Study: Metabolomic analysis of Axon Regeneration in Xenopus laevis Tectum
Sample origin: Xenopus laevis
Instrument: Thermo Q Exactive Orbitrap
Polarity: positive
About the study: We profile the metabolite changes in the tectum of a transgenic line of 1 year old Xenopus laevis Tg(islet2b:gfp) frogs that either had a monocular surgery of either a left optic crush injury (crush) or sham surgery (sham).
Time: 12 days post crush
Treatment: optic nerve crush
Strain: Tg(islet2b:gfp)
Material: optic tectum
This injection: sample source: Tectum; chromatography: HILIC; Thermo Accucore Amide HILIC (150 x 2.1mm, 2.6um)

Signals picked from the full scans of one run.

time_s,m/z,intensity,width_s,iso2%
66,440.357,6.5e5,6,-
66,616.461,6.5e5,9,-
66,658.508,6.1e5,10,-
66,372.222,5.6e5,9,-
66,702.534,5.6e5,8,-
66,410.347,5.3e5,9,-
66,396.331,5.3e5,12,-
66,630.477,5.3e5,10,-
66,688.519,5.1e5,9,-
66,752.513,4.3e5,12,-
66,660.487,3.8e5,8,-
66,678.476,3.7e5,6,-
66,434.311,3.6e5,7,-
66,540.446,3.5e5,8,-
66,634.451,3.4e5,13,-
66,722.503,3.4e5,12,-
66,732.545,3.4e5,7,-
66,611.373,3.3e5,9,-
66,473.263,3.2e5,6,-
66,796.539,3.2e5,9,-
66,674.503,3.1e5,7,-
66,584.471,3.0e5,12,-
66,810.555,2.9e5,7,-
66,766.529,2.9e5,10,41
66,746.560,2.7e5,9,-
66,496.419,2.6e5,12,-
66,655.399,2.6e5,13,-
66,718.529,2.6e5,7,-
66,816.638,2.5e5,4,-
66,449.347,2.5e5,7,-
66,628.497,2.4e5,10,-
66,612.367,2.4e5,4,-
66,728.586,2.3e5,10,-
66,854.581,2.1e5,7,-
66,558.419,2.1e5,7,-
66,772.612,2.1e5,13,-
66,546.398,2.1e5,13,-
66,684.560,2.0e5,10,-
66,470.367,2.0e5,8,-
66,704.514,2.0e5,6,-
66,514.393,2.0e5,8,-
66,776.571,2.0e5,6,-
66,640.534,1.9e5,13,-
66,672.524,1.9e5,10,-
66,786.474,1.9e5,13,-
66,788.607,1.8e5,10,-
66,790.586,1.8e5,8,-
66,602.446,1.7e5,5,-
66,384.258,1.6e5,8,-
66,840.565,1.6e5,7,-
66,327.072,1.6e5,13,-
66,656.392,1.5e5,7,-
66,860.664,1.4e5,7,-
66,596.508,1.4e5,7,-
66,656.529,1.4e5,8,-
66,510.435,1.4e5,5,-
66,700.555,1.4e5,6,-
66,428.284,1.4e5,5,-
66,547.279,1.4e5,6,-
66,518.317,1.3e5,8,-
66,472.310,1.3e5,6,-
66,698.533,1.3e5,7,-
66,603.321,1.3e5,10,-
66,716.550,1.3e5,7,-
66,904.690,1.3e5,8,-
66,867.523,1.3e5,9,-
66,606.350,1.2e5,9,-
66,650.376,1.2e5,9,-
66,744.581,1.1e5,5,-
66,591.406,1.0e5,7,-
66,748.540,9.9e4,5,-
66,762.556,9.7e4,6,-
66,646.472,9.2e4,8,-
66,554.461,9.0e4,9,-
66,516.388,8.5e4,5,-
66,97.076,8.3e4,7,-
67,104.105,1.8e5,8,-
69,548.326,4.0e5,10,-
70,553.312,1.1e6,6,-
70,398.241,1.1e6,5,-
70,520.331,1.1e6,9,-
70,610.370,1.0e6,13,-
70,566.344,1.0e6,10,30
70,585.287,1.0e6,5,-
70,443.333,9.9e5,5,-
70,493.312,9.7e5,5,-
70,481.261,9.5e5,5,-
70,537.339,9.2e5,5,-
70,587.274,9.2e5,5,-
70,487.359,9.0e5,5,-
70,685.391,8.5e5,5,-
70,631.300,8.5e5,5,-
70,629.313,8.4e5,5,-
70,144.982,8.3e5,5,-
70,654.396,8.2e5,10,-
70,675.326,8.0e5,5,-
70,296.294,8.0e5,6,-
70,318.278,7.7e5,6,-
70,348.325,7.7e5,6,-
70,564.358,7.6e5,5,-
